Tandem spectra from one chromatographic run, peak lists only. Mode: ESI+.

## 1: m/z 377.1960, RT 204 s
{"ions": {"120.0786": 0.84,"121.0838": 0.48,"374.6909": 0.38,"377.1967": 1.00}}

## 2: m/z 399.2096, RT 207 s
{"ions": {"115.9585": 0.17,"120.0807": 0.13,"133.9685": 0.16,"207.0540": 0.24,"245.0706": 0.16,"251.0782": 0.22,"308.1518": 0.16,"317.1541": 0.14,"349.1785": 0.13,"361.1854": 0.20,"374.1904": 0.19,"374.6862": 0.34,"395.1654": 0.16,"396.2043": 0.52,"396.7022": 1.00,"399.2099": 0.84}}

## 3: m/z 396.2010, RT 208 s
{"ions": {"207.0507": 0.10,"251.0795": 0.15,"261.1275": 0.09,"263.0735": 0.11,"271.1205": 0.54,"272.1262": 0.18,"277.0915": 0.09,"277.1231": 0.11,"305.1584": 0.11,"307.1043": 0.09,"352.1738": 0.17,"374.1871": 0.21,"393.2072": 0.10,"396.2002": 1.00}}

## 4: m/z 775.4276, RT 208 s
{"ions": {"775.4295": 1.00}}

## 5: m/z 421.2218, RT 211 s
{"ions": {"124.0753": 0.17,"180.0997": 0.64,"189.0420": 0.09,"207.0507": 0.11,"251.0803": 0.05,"294.1530": 0.19,"303.1709": 0.09,"305.1600": 0.07,"317.1572": 0.08,"349.1774": 0.16,"393.2070": 0.09,"396.7047": 0.07,"405.2098": 0.09,"418.2119": 0.32,"418.7153": 0.58,"419.2169": 0.17,"421.2230": 1.00}}

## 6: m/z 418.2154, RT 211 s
{"ions": {"145.0152": 0.04,"207.0531": 0.04,"233.0678": 0.04,"255.1175": 0.04,"261.1219": 0.05,"277.0882": 0.03,"293.1469": 0.05,"294.1568": 0.10,"295.1591": 0.03,"305.1569": 0.05,"330.1627": 0.03,"349.1828": 0.08,"361.1777": 0.03,"374.1875": 0.04,"393.2117": 0.08,"396.1986": 0.13,"396.6992": 0.05,"418.2139": 1.00}}

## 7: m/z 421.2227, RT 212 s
{"ions": {"124.0773": 0.11,"163.0269": 0.09,"180.1028": 0.43,"251.0787": 0.15,"261.1360": 0.09,"294.1607": 0.13,"305.1567": 0.10,"349.1839": 0.11,"393.2053": 0.10,"396.2020": 0.16,"405.2101": 0.11,"418.2117": 0.27,"418.7133": 0.38,"419.2227": 0.15,"421.2238": 1.00}}

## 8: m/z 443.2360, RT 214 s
{"ions": {"89.0606": 0.04,"133.0818": 0.05,"163.0275": 0.03,"185.1644": 0.04,"207.0539": 0.08,"277.0933": 0.04,"305.1556": 0.06,"349.1797": 0.07,"374.1958": 0.04,"375.2076": 0.03,"405.2059": 0.04,"418.2142": 0.10,"418.7175": 0.06,"437.2395": 0.05,"440.2256": 0.41,"440.7310": 0.35,"441.2310": 0.05,"443.2354": 1.00}}

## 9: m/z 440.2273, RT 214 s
{"ions": {"133.0849": 0.04,"134.0876": 0.04,"177.1140": 0.05,"180.1002": 0.07,"207.0510": 0.05,"251.0805": 0.10,"277.0969": 0.06,"349.1836": 0.15,"361.1854": 0.05,"393.2101": 0.12,"396.2016": 0.07,"405.2122": 0.08,"418.2139": 0.21,"418.7159": 0.08,"419.2147": 0.06,"437.2332": 0.07,"438.2444": 0.04,"440.2273": 1.00}}

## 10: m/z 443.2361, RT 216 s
{"ions": {"89.0599": 0.04,"163.0267": 0.04,"171.1500": 0.04,"180.1005": 0.06,"233.0706": 0.05,"277.1017": 0.04,"305.1555": 0.05,"349.1843": 0.04,"361.1826": 0.08,"393.2065": 0.05,"405.2107": 0.04,"418.2085": 0.04,"418.7166": 0.06,"437.2337": 0.05,"440.2272": 0.38,"440.7284": 0.40,"441.2259": 0.20,"443.2379": 1.00}}

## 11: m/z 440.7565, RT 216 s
{"ions": {"120.0779": 0.56,"136.0742": 1.00,"180.0977": 0.61,"418.7087": 0.55}}

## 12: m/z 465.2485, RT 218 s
{"ions": {"89.0572": 0.02,"133.0846": 0.03,"251.0828": 0.03,"277.0941": 0.04,"305.1528": 0.04,"349.1813": 0.07,"361.1856": 0.04,"393.2067": 0.06,"405.2165": 0.03,"437.2304": 0.06,"440.2293": 0.06,"441.2289": 0.03,"449.2323": 0.05,"462.2398": 0.43,"462.7415": 0.32,"463.2453": 0.08,"463.7393": 0.04,"465.2491": 1.00}}

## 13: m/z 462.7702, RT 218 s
{"ions": {"89.0580": 0.42,"133.0853": 0.72,"177.1063": 0.28,"233.0688": 0.31,"277.0955": 0.48,"305.1553": 0.51,"308.1493": 0.36,"321.1578": 0.24,"349.1817": 0.85,"352.1743": 0.30,"393.2130": 0.28,"405.2098": 0.38,"406.2198": 0.25,"437.2382": 0.59,"438.2464": 0.27,"440.2237": 1.00,"440.7238": 0.33,"449.2326": 0.71}}

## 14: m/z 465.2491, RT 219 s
{"ions": {"133.0850": 0.03,"251.0791": 0.04,"299.1418": 0.03,"307.1024": 0.03,"349.1823": 0.07,"393.2053": 0.04,"405.2061": 0.03,"437.2372": 0.06,"440.2260": 0.03,"440.7289": 0.05,"449.2315": 0.06,"462.2413": 0.48,"462.7404": 0.27,"463.2413": 0.07,"465.2487": 1.00}}

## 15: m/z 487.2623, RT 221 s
{"ions": {"89.0588": 0.03,"251.0798": 0.03,"261.1303": 0.03,"277.0990": 0.02,"305.1578": 0.03,"349.1826": 0.02,"361.1851": 0.02,"393.2095": 0.04,"437.2381": 0.06,"449.2368": 0.05,"462.2448": 0.05,"462.7418": 0.03,"481.2646": 0.03,"484.2523": 0.33,"484.7536": 0.25,"485.2540": 0.08,"485.7596": 0.03,"487.2628": 1.00}}

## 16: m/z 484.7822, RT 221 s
{"ions": {"89.0569": 0.31,"133.0843": 0.51,"145.0149": 0.24,"177.1077": 0.24,"183.0770": 0.31,"251.0815": 0.57,"261.1260": 0.51,"277.0940": 0.36,"305.1568": 0.30,"349.1844": 0.48,"393.2119": 0.65,"405.2104": 0.32,"437.2326": 1.00,"438.2331": 0.31,"449.2355": 0.63,"462.2409": 0.97,"462.7414": 0.66,"481.2580": 0.26}}

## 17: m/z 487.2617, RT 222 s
{"ions": {"89.0599": 0.06,"277.0948": 0.05,"393.2179": 0.06,"405.2058": 0.05,"437.2376": 0.07,"462.2490": 0.08,"462.7431": 0.05,"484.2531": 0.29,"484.7539": 0.21,"485.2605": 0.11,"487.2610": 1.00}}

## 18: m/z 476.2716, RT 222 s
{"ions": {"70.0648": 0.08,"120.0783": 0.36,"133.0846": 0.08,"177.1111": 0.06,"219.1495": 0.08,"229.1535": 1.00,"230.1551": 0.06,"349.1760": 0.09,"376.2232": 0.06,"437.2350": 0.08}}

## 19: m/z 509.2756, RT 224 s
{"ions": {"251.0800": 0.02,"261.1307": 0.03,"277.0957": 0.02,"349.1779": 0.03,"361.1829": 0.02,"393.2114": 0.03,"437.2366": 0.05,"449.2324": 0.02,"462.7386": 0.02,"481.2622": 0.03,"484.2554": 0.02,"484.7549": 0.02,"493.2595": 0.02,"506.2676": 0.27,"506.7696": 0.20,"507.2736": 0.09,"507.7690": 0.02,"509.2760": 1.00}}

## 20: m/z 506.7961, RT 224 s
{"ions": {"89.0605": 0.55,"111.0717": 0.50,"133.0861": 0.59,"177.1151": 0.47,"196.0838": 0.58,"277.0945": 0.95,"349.1868": 0.77,"393.2035": 0.72,"396.1984": 0.53,"449.2385": 1.00,"481.2604": 0.54,"484.2542": 0.71,"493.2691": 0.92}}

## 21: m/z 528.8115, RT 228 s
{"ions": {"133.0841": 1.00,"180.1033": 0.51,"393.2143": 0.55}}

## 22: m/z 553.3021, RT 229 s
{"ions": {"277.0957": 0.03,"449.2289": 0.02,"481.2603": 0.02,"493.2552": 0.02,"525.2920": 0.04,"550.2903": 0.23,"550.7933": 0.14,"551.2996": 0.08,"551.7982": 0.04,"553.3013": 1.00}}

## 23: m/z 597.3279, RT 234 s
{"ions": {"180.0986": 0.04,"594.3101": 0.15,"594.8226": 0.13,"595.3260": 0.05,"597.3282": 1.00}}

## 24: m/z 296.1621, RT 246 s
{"ions": {"81.0545": 0.10,"96.0815": 0.20,"110.0581": 0.35,"124.0739": 1.00,"125.0818": 0.25,"136.0746": 0.38,"164.0687": 0.31,"180.0979": 0.14,"196.0987": 0.10,"211.1208": 0.61,"225.1366": 0.27,"265.1290": 0.13,"269.1284": 0.16,"270.1304": 0.17,"271.1383": 0.14,"283.1440": 0.17,"284.1480": 0.11,"285.1584": 0.58}}

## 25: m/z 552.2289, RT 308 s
{"ions": {"357.2769": 0.06,"395.2239": 0.54,"396.2321": 0.07,"401.0919": 0.05,"413.2361": 1.00,"414.2395": 0.24,"431.2453": 0.36,"432.2495": 0.10,"449.2606": 0.08,"493.1932": 0.68,"494.1938": 0.21,"495.2000": 0.06,"511.2034": 0.77,"512.2045": 0.28,"513.1918": 0.06,"529.2131": 0.94,"530.2189": 0.20,"547.2180": 0.14}}

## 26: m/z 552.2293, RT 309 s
{"ions": {"121.0990": 0.06,"395.2249": 0.47,"396.2302": 0.10,"413.2369": 1.00,"414.2380": 0.17,"431.2475": 0.27,"432.2464": 0.12,"449.2592": 0.10,"493.1928": 0.68,"494.1928": 0.23,"495.1917": 0.09,"511.2014": 0.69,"512.2072": 0.19,"513.2065": 0.09,"529.2156": 0.69,"530.2189": 0.20,"531.2118": 0.07,"547.2203": 0.13}}

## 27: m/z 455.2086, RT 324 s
{"ions": {"178.0761": 0.13,"179.0837": 0.12,"180.0797": 0.07,"206.0828": 0.04,"207.0904": 1.00,"208.0937": 0.11,"229.0720": 0.05,"235.0971": 0.13,"271.1304": 0.06,"285.1363": 0.08,"291.1495": 0.05,"300.1460": 0.44,"301.1491": 0.05,"328.1528": 0.14,"349.1223": 0.06,"364.1352": 0.05,"382.1425": 0.04,"430.2083": 0.07}}

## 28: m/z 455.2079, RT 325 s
{"ions": {"178.0768": 0.13,"179.0833": 0.12,"180.0805": 0.09,"207.0901": 1.00,"208.0932": 0.11,"229.0728": 0.06,"235.0945": 0.09,"271.1322": 0.10,"285.1359": 0.14,"291.1498": 0.04,"300.1460": 0.48,"301.1506": 0.04,"328.1540": 0.19,"346.1563": 0.05,"349.1221": 0.06,"364.1353": 0.04,"392.1403": 0.04,"430.2109": 0.07}}

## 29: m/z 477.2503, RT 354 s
{"ions": {"395.2228": 0.07,"413.2365": 0.24,"414.2386": 0.05,"431.2491": 0.61,"432.2500": 0.11,"449.2582": 1.00,"450.2611": 0.29,"451.2507": 0.07,"467.2677": 0.19,"474.2904": 0.06,"475.3004": 0.05}}

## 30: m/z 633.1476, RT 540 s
{"ions": {"184.8883": 0.05,"633.1503": 1.00}}

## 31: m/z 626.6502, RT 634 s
{"ions": {"190.8988": 0.06,"191.9024": 0.04,"331.9554": 0.04,"336.9417": 0.03,"393.9702": 0.04,"394.9674": 0.04,"416.9798": 0.04,"476.9960": 0.04,"477.9935": 0.08,"478.9887": 0.08,"541.0079": 0.16,"542.0131": 0.05,"559.0131": 0.07,"622.0269": 0.06,"623.0319": 1.00,"624.0343": 0.71,"625.0386": 0.09}}

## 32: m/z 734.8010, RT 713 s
{"ions": {"90.9755": 0.05,"158.9637": 0.50,"226.9511": 1.00,"294.9372": 0.09,"362.9241": 0.18}}

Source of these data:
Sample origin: Homo sapiens
MS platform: impact
Clinical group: Crohn's disease
Material: feces
Treatment: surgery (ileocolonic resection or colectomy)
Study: SEED Grants - IBD Fecal
MassIVE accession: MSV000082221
